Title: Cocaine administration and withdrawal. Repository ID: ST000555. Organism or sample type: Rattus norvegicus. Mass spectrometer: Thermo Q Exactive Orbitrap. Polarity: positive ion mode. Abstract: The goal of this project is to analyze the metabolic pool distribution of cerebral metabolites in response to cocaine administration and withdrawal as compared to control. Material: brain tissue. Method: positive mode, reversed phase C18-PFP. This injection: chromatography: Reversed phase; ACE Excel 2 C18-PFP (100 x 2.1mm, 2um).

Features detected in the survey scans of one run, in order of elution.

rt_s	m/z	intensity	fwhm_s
316	299.3	5.8e4	2
316	296.8	2.8e4	4
316	616.9	2.7e4	3
317	255.0	4.9e4	3
317	337.9	4.9e4	3
317	257.0	4.2e4	8
317	294.5	3.3e4	4
317	95.8	1.0e5	10
317	538.3	7.8e4	2
317	185.3	7.6e4	7
317	399.2	4.5e4	2
317	103.3	4.3e4	8
317	795.6	3.8e4	2
317	617.8	3.6e4	2
317	603.0	3.5e4	4
317	283.1	3.4e4	3
317	387.2	3.2e4	6
317	524.9	3.1e4	8
317	344.2	2.8e4	7
317	382.2	2.7e4	4
318	119.1	4.2e4	7
318	421.3	3.2e4	2
318	619.5	2.9e4	6
318	522.5	5.0e4	2
318	358.2	3.0e4	2
318	345.2	4.7e4	2
318	340.2	4.7e4	2
318	637.5	2.7e4	5
319	239.2	3.1e4	7
320	167.1	7.4e4	7
320	273.1	5.3e4	3
320	371.3	4.1e4	2
320	668.7	4.0e4	4
320	302.2	3.5e4	14
320	402.2	3.3e4	4
320	152.2	2.9e4	7
320	607.4	2.9e4	7
320	621.6	2.7e4	7
320	718.2	6.9e4	1
320	551.9	5.7e4	3
320	207.2	4.2e4	2
320	234.1	3.5e4	7
320	428.2	2.9e4	4
320	559.2	2.8e4	4
321	252.2	4.7e4	2
321	666.0	3.0e4	9
321	264.1	2.8e4	6
321	96.2	1.1e5	3
321	288.2	6.5e4	7
321	357.3	4.9e4	4
321	269.1	3.2e4	8
321	308.2	3.1e4	6
321	315.4	3.0e4	3
321	463.2	2.9e4	2
321	594.6	2.8e4	2
321	352.2	2.7e4	5
321	440.4	2.7e4	6
321	484.3	2.7e4	5
321	396.3	2.7e4	5
322	101.2	1.2e5	23
322	304.1	1.1e5	2
322	295.3	6.0e4	3
322	309.3	4.6e4	3
322	293.2	4.5e4	4
322	287.2	3.8e4	3
322	401.3	3.5e4	7
322	303.2	3.0e4	9
322	191.2	6.4e4	7
322	488.2	5.3e4	2
322	312.3	5.2e4	2
322	400.2	4.5e4	2
322	532.2	4.2e4	3
322	576.4	3.7e4	2
322	667.7	3.7e4	6
322	395.3	3.5e4	2
322	691.7	3.5e4	7
322	620.5	3.1e4	8
322	438.1	2.6e4	3
322	405.4	6.1e4	2
323	542.3	9.7e4	2
323	500.2	6.1e4	2
323	497.1	1.1e5	2
323	254.1	1.0e5	2
323	564.2	9.7e4	3
323	245.1	9.7e4	2
323	535.3	8.9e4	2
323	501.4	8.7e4	2
323	237.2	8.1e4	2
323	228.4	7.4e4	2
323	522.3	7.3e4	2
323	464.3	7.1e4	4
323	444.4	5.5e4	2
323	288.6	4.9e4	3
323	537.4	4.2e4	3
323	461.2	3.9e4	3
323	550.1	3.7e4	3
323	439.3	3.5e4	5
323	517.2	3.4e4	3
323	521.5	3.2e4	6
323	549.3	3.2e4	7
